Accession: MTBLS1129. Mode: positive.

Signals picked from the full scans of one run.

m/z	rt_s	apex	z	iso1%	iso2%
383.896	158	7.8e3	3	70	-
574.497	158	5.9e3	-	-	-
351.702	158	5.8e3	2	53	-
500.936	158	5.5e3	-	-	-
456.847	158	4.7e3	-	-	-
177.137	158	3.8e3	-	-	-
507.618	158	6.0e3	3	99	-
502.217	158	4.7e3	3	69	-
239.966	159	6.7e3	-	-	-
733.842	159	5.9e3	2	75	-
483.939	159	5.3e3	-	-	-
363.206	159	3.8e3	-	-	-
530.278	159	3.7e3	-	-	-
363.455	159	3.6e3	-	-	-
510.913	159	1.3e4	3	77	-
494.774	159	1.1e4	-	-	-
190.089	159	8.5e3	-	-	-
765.860	159	7.2e3	2	73	-
523.559	159	6.1e3	3	70	-
564.974	159	5.6e3	-	-	-
392.926	159	4.9e3	-	-	-
725.398	159	4.7e3	2	78	-
458.255	159	1.5e4	2	53	-
538.940	159	5.0e3	-	-	-
218.977	159	4.1e3	-	-	-
666.348	159	3.5e3	-	-	-
388.253	160	2.3e4	-	-	-
491.257	160	6.0e3	2	59	-
593.907	160	5.2e3	-	-	-
231.907	160	4.8e3	-	-	-
362.238	160	4.8e3	-	-	-
594.108	160	4.4e3	-	-	-
359.495	160	1.5e4	3	57	-
371.226	160	1.3e4	-	-	-
389.243	160	1.0e4	-	-	-
538.739	160	8.6e3	-	-	-
386.873	160	5.8e3	-	-	-
552.739	160	5.2e3	-	-	-
493.788	160	4.2e3	-	-	-
494.275	160	7.1e3	-	-	-
494.021	160	5.9e3	2	53	-
387.259	160	5.6e3	-	-	-
706.083	160	3.7e3	-	-	-
353.652	161	5.0e3	-	-	-
706.790	161	3.8e3	-	-	-
850.537	161	3.8e3	1	40	-
658.351	161	3.6e3	3	85	-
471.198	161	9.9e3	3	78	-
533.291	161	6.5e3	1	29	-
377.147	161	5.5e3	-	-	-
605.310	161	3.8e3	2	76	-
353.904	161	3.7e3	-	-	-
672.351	161	1.2e4	2	73	-
409.721	161	8.8e3	-	-	-
418.207	161	8.0e3	-	-	-
568.914	161	7.4e3	3	94	-
469.007	161	4.1e3	-	-	-
728.891	161	4.1e3	-	-	-
336.193	161	3.9e3	-	-	-
468.760	161	3.8e3	-	-	-
474.257	161	3.6e3	-	-	-
617.362	161	2.4e4	1	31	9
537.613	161	1.6e4	3	86	-
147.091	161	1.2e4	1	12	-
427.187	161	8.0e3	1	32	-
426.939	161	7.6e3	2	50	-
433.195	161	7.6e3	3	69	-
833.893	161	7.5e3	2	77	-
413.456	161	7.3e3	2	64	-
409.218	161	7.0e3	-	-	-
215.125	161	7.0e3	-	-	-
550.940	161	6.9e3	3	95	-
578.311	161	6.6e3	2	63	-
628.837	161	6.4e3	2	64	-
413.707	161	5.8e3	2	43	-
446.235	161	4.8e3	-	-	-
257.975	161	4.3e3	-	-	-
531.609	161	4.0e3	3	69	-
703.394	161	3.9e3	-	-	-
575.300	162	8.3e3	3	81	-
464.406	162	4.6e3	-	-	-
557.085	162	4.5e3	-	-	-
373.843	162	1.7e4	3	55	-
777.885	162	1.7e4	2	52	-
560.258	162	1.0e4	2	51	-
552.274	162	7.3e3	-	-	-
328.222	162	6.8e3	-	-	-
349.534	162	5.5e3	3	68	-
437.868	162	2.2e4	3	68	-
758.773	162	2.1e4	1	14	-
759.171	162	2.0e4	-	-	-
948.460	162	1.3e4	-	-	-
759.374	162	1.3e4	-	-	-
777.632	162	1.1e4	2	130	-
948.212	162	1.0e4	2	105	-
393.755	162	8.2e3	2	38	-
328.901	162	6.9e3	-	-	-
948.957	162	6.7e3	-	-	-
766.563	162	6.3e3	-	-	-
330.201	162	5.2e3	-	-	-
766.759	162	4.9e3	-	-	-
413.243	162	4.9e3	-	-	-
766.358	162	4.8e3	-	-	-
346.198	162	4.7e3	-	-	-
947.958	162	4.5e3	-	-	-
550.645	162	3.8e3	-	-	-
701.380	162	3.5e3	-	-	-
766.963	162	3.5e3	-	-	-
450.513	162	3.5e3	-	-	-
787.374	162	3.5e3	-	-	-
758.573	163	9.2e3	1	70	-
328.650	163	8.5e3	-	-	-
526.291	163	3.9e3	-	-	-
486.419	163	8.5e3	3	136	-
668.848	163	6.9e3	2	58	-
257.979	163	4.8e3	-	-	-
749.626	163	4.5e3	-	-	-
546.292	163	3.8e3	2	57	-
457.787	163	1.5e4	2	56	-
583.698	163	1.3e4	-	-	-
320.726	163	1.2e4	2	45	-
583.899	163	1.2e4	-	-	-
573.309	163	1.2e4	2	59	-
583.499	163	9.6e3	-	-	-
698.376	163	8.2e3	2	72	-
486.918	163	6.8e3	-	-	-
749.370	163	6.4e3	-	-	-
584.102	163	6.0e3	-	-	-
218.151	163	5.6e3	-	-	-
668.608	163	5.2e3	2	101	-
364.187	163	3.8e3	-	-	-
584.298	163	3.7e3	-	-	-
236.070	163	3.6e3	-	-	-
578.803	164	1.7e4	2	55	-
320.722	164	1.4e4	2	38	-
583.704	164	1.1e4	-	-	-
573.303	164	1.0e4	2	68	-
465.926	164	9.1e3	-	-	-
470.331	164	7.8e3	1	31	-
526.769	164	6.5e3	-	-	-
729.365	164	5.0e3	-	-	-
527.020	164	4.3e3	-	-	-
378.686	164	3.9e3	-	-	-
427.560	164	3.6e3	3	51	-
729.617	164	3.5e3	-	-	-
553.293	164	1.9e4	1	23	-
737.392	164	1.2e4	2	75	-
622.800	164	1.0e4	-	-	-
504.583	164	8.3e3	3	77	-
524.608	164	4.7e3	-	-	-
398.853	164	3.4e3	-	-	-
591.809	164	1.3e4	2	69	-
140.998	164	6.7e3	-	-	-
407.523	164	6.2e3	3	68	-
530.308	164	4.9e3	-	-	-
478.239	165	1.2e4	-	-	-
478.491	165	1.0e4	2	33	-
556.296	165	1.0e4	3	89	-
670.845	165	9.8e3	2	81	-
460.214	165	7.4e3	3	76	-
506.268	165	6.6e3	2	47	-
637.313	165	5.5e3	3	91	-
363.658	165	3.7e3	-	-	-
456.685	165	1.4e4	-	-	-
874.411	165	9.5e3	-	-	-
400.584	165	7.1e3	-	-	-
557.267	165	5.1e3	-	-	-
304.792	165	4.4e3	-	-	-
688.358	165	4.0e3	-	-	-
437.234	165	2.5e4	-	-	-
538.781	165	1.9e4	2	33	-
538.530	165	1.6e4	2	77	-
415.252	165	8.1e3	-	-	-
524.199	165	5.8e3	-	-	-
431.031	165	5.3e3	-	-	-
465.252	165	4.6e3	2	69	-
718.039	165	4.3e3	3	76	-
384.754	165	4.0e3	-	-	-
349.802	165	4.0e3	-	-	-
378.164	165	3.8e3	-	-	-
431.426	165	3.8e3	-	-	-
263.138	166	1.8e4	-	-	-
300.199	166	7.9e3	2	34	-
548.289	166	6.0e3	2	44	-
365.863	166	5.8e3	3	71	-
360.211	166	5.6e3	-	-	-
627.327	166	5.2e3	2	57	-
599.387	166	2.0e4	1	32	8
656.828	166	1.7e4	2	115	-
343.539	166	1.6e4	3	63	-
418.556	166	9.2e3	3	68	-
526.467	166	7.8e3	-	-	-
514.804	166	7.0e3	2	62	-
875.425	166	4.7e3	1	54	-
666.563	166	4.4e3	2	48	-
533.452	166	4.2e3	-	-	-
533.655	166	3.6e3	-	-	-
533.255	166	3.6e3	-	-	-
876.100	166	3.5e3	-	-	-
657.082	166	2.3e4	2	48	-
526.271	166	1.7e4	-	-	-
507.935	166	1.3e4	3	92	-
381.202	166	1.1e4	-	-	-
343.129	166	8.5e3	-	-	-
381.456	166	7.9e3	-	-	-
596.649	166	6.6e3	3	91	-
413.684	166	6.5e3	2	47	-
788.414	166	4.9e3	-	-	-
875.771	166	4.6e3	-	-	-
386.234	166	4.6e3	-	-	-
403.255	166	4.4e3	-	-	-
416.199	167	2.3e4	2	39	-
793.443	167	1.9e4	1	39	12
680.356	167	1.1e4	1	30	-
425.714	167	8.9e3	2	43	-
536.792	167	8.8e3	-	-	-
356.685	167	8.7e3	-	-	-
593.327	167	6.7e3	-	-	-
536.537	167	6.2e3	2	72	-
456.485	167	6.0e3	-	-	-
582.524	167	5.1e3	-	-	-
816.431	167	3.9e3	-	-	-
582.319	167	3.7e3	-	-	-
277.802	167	1.5e4	3	51	-
544.629	167	1.2e4	3	74	-
682.853	167	8.6e3	2	75	-
674.872	167	7.4e3	2	65	-
632.784	167	6.4e3	2	70	-
531.794	167	6.1e3	-	-	-
397.432	167	5.7e3	-	-	-
626.301	167	5.1e3	2	50	-
446.261	167	4.7e3	1	43	-
434.840	167	4.6e3	3	88	-
502.265	167	4.3e3	-	-	-
582.729	167	3.9e3	-	-	-
450.249	167	3.5e3	3	92	-
455.575	167	2.2e4	3	74	-
682.860	167	9.2e3	2	70	-
375.223	167	7.5e3	-	-	-
341.934	167	7.0e3	2	39	-
693.845	167	5.7e3	-	-	-
342.185	167	5.2e3	-	-	-
704.838	167	4.5e3	2	66	-
701.833	167	4.0e3	-	-	-
218.977	167	4.0e3	-	-	-
420.762	167	1.8e4	2	45	-
690.406	167	6.5e3	1	36	-
487.270	167	6.2e3	2	49	-
325.187	167	4.9e3	-	-	-
444.263	167	4.0e3	1	34	-
694.358	167	4.0e3	-	-	-
706.395	167	4.0e3	-	-	-
245.135	168	4.6e3	-	-	-
501.789	168	4.2e3	2	55	-
447.599	168	2.2e4	3	67	-
476.561	168	8.9e3	3	47	-
500.204	168	8.1e3	-	-	-
589.782	168	7.4e3	2	81	-
590.033	168	7.3e3	2	42	-
472.775	168	4.3e3	-	-	-
294.808	168	3.4e3	-	-	-
422.733	168	1.8e4	2	50	-
670.890	168	9.3e3	2	71	-
484.233	168	7.7e3	-	-	-
530.754	168	5.8e3	-	-	-
460.246	168	5.3e3	3	63	-
257.975	168	4.4e3	-	-	-
218.974	168	4.1e3	-	-	-
689.861	168	3.7e3	-	-	-
272.933	169	6.8e3	-	-	-
680.333	169	5.5e3	2	72	-
409.704	169	5.2e3	-	-	-
215.092	169	4.9e3	-	-	-
658.683	169	3.4e3	-	-	-
529.298	169	7.1e3	2	62	-
438.255	169	6.9e3	3	68	-
653.678	169	5.3e3	3	82	-
513.307	169	4.9e3	2	51	-
177.950	169	4.6e3	-	-	-
656.870	169	4.5e3	-	-	-
429.482	169	4.3e3	2	69	-
578.302	169	1.3e4	3	113	-
434.230	169	8.1e3	-	-	-
433.982	169	8.1e3	-	-	-
273.955	169	5.3e3	-	-	-
429.730	169	3.5e3	-	-	-
521.783	170	2.1e4	2	57	-
446.729	170	1.5e4	2	49	-
561.329	170	7.5e3	-	-	-
434.237	170	6.5e3	-	-	-
500.610	170	4.5e3	3	74	-
310.805	170	4.1e3	-	-	-
358.733	170	3.9e3	-	-	-
481.261	170	1.6e4	-	-	-
576.622	170	9.3e3	3	82	-
596.319	170	5.5e3	2	83	-
643.832	170	5.4e3	2	77	-
351.232	170	5.2e3	2	42	-
300.141	170	3.7e3	-	-	-
459.545	170	3.5e3	3	94	-
498.944	170	2.5e4	3	81	-
476.305	170	2.0e4	1	19	-
747.912	170	1.2e4	2	74	-
690.359	170	9.4e3	2	61	-
511.592	170	8.8e3	3	67	-
682.364	170	5.9e3	2	71	-
585.816	170	5.6e3	-	-	-
586.309	170	4.8e3	2	45	-
383.949	170	4.6e3	2	37	-
442.202	170	4.3e3	-	-	-
459.275	170	3.9e3	-	-	-
384.202	170	3.5e3	-	-	-
257.161	171	1.9e4	-	-	-
272.936	171	7.0e3	-	-	-
231.907	171	5.4e3	-	-	-
177.954	171	5.0e3	-	-	-
601.984	171	4.8e3	3	116	-
441.268	171	4.2e3	-	-	-
581.809	171	4.1e3	-	-	-
86.096	171	8.1e3	-	-	-
451.993	171	5.9e3	-	-	-
376.561	171	5.7e3	3	60	-
451.743	171	5.5e3	-	-	-
645.328	171	4.1e3	-	-	-
416.226	171	3.7e3	-	-	-
433.939	172	5.9e3	-	-	-
594.947	172	5.7e3	3	77	-
538.531	172	5.5e3	-	-	-
538.277	172	5.1e3	2	63	-
500.189	172	1.6e4	2	51	-
333.796	172	1.1e4	3	54	-
961.426	172	1.1e4	1	43	-
454.244	172	8.2e3	3	93	-
554.267	172	7.8e3	3	70	-
777.861	172	7.3e3	1	42	-
434.193	172	5.5e3	-	-	-
389.861	172	5.5e3	3	57	-
578.251	172	4.9e3	3	78	-
519.166	172	3.7e3	-	-	-
584.288	172	3.6e3	2	49	-
470.253	172	1.6e4	-	-	-
501.603	172	1.6e4	3	92	-
478.987	172	9.3e3	-	-	-
638.312	172	6.2e3	3	104	-
481.718	172	5.7e3	2	59	-
751.899	172	4.7e3	2	86	-
469.255	172	4.6e3	-	-	-
549.228	172	4.1e3	-	-	-
552.783	172	3.9e3	-	-	-
937.983	172	3.8e3	2	121	-
531.252	172	3.7e3	-	-	-
402.687	173	2.2e4	2	45	-
474.908	173	2.0e4	3	99	-
785.393	173	2.0e4	2	89	-
402.939	173	1.8e4	-	-	-
536.583	173	1.7e4	3	85	-
360.187	173	1.4e4	3	50	-
479.236	173	9.8e3	-	-	-
804.367	173	5.3e3	2	82	-
322.554	173	4.4e3	-	-	-
558.309	173	3.7e3	-	-	-
412.177	173	3.5e3	-	-	-
539.776	173	8.1e3	2	54	-
452.278	173	7.9e3	-	-	-
372.734	173	6.3e3	2	47	-
531.791	173	4.3e3	2	85	-
562.624	173	2.1e4	3	85	-
416.249	173	1.8e4	2	45	-
577.299	173	4.0e3	-	-	-
575.277	173	4.0e3	3	77	-
734.700	173	3.7e3	3	104	-
577.554	174	4.5e3	-	-	-
431.706	174	4.1e3	-	-	-
821.920	174	3.9e3	-	-	-
703.365	174	3.6e3	2	66	-
445.258	174	7.4e3	2	33	-
445.012	174	6.6e3	-	-	-
681.382	174	6.3e3	2	83	-
547.777	174	3.8e3	-	-	-
462.743	174	1.1e4	2	50	-
525.285	174	9.8e3	-	-	-
583.540	174	3.6e3	2	102	-
520.334	175	1.3e4	-	-	-
445.004	175	5.1e3	2	60	-
295.158	175	4.7e3	-	-	-
224.072	175	4.5e3	-	-	-
168.024	175	3.7e3	-	-	-
423.255	175	1.9e4	2	39	-
257.979	175	4.7e3	-	-	-
612.312	175	4.7e3	-	-	-
494.273	175	4.1e3	-	-	-
329.853	175	3.8e3	-	-	-
394.857	175	8.9e3	3	52	-
643.551	175	5.5e3	-	-	-
231.907	175	4.9e3	-	-	-
176.554	175	4.8e3	-	-	-
612.715	175	4.5e3	-	-	-
750.871	175	4.3e3	2	71	-
126.993	175	4.1e3	-	-	-
804.184	175	3.6e3	-	-	-
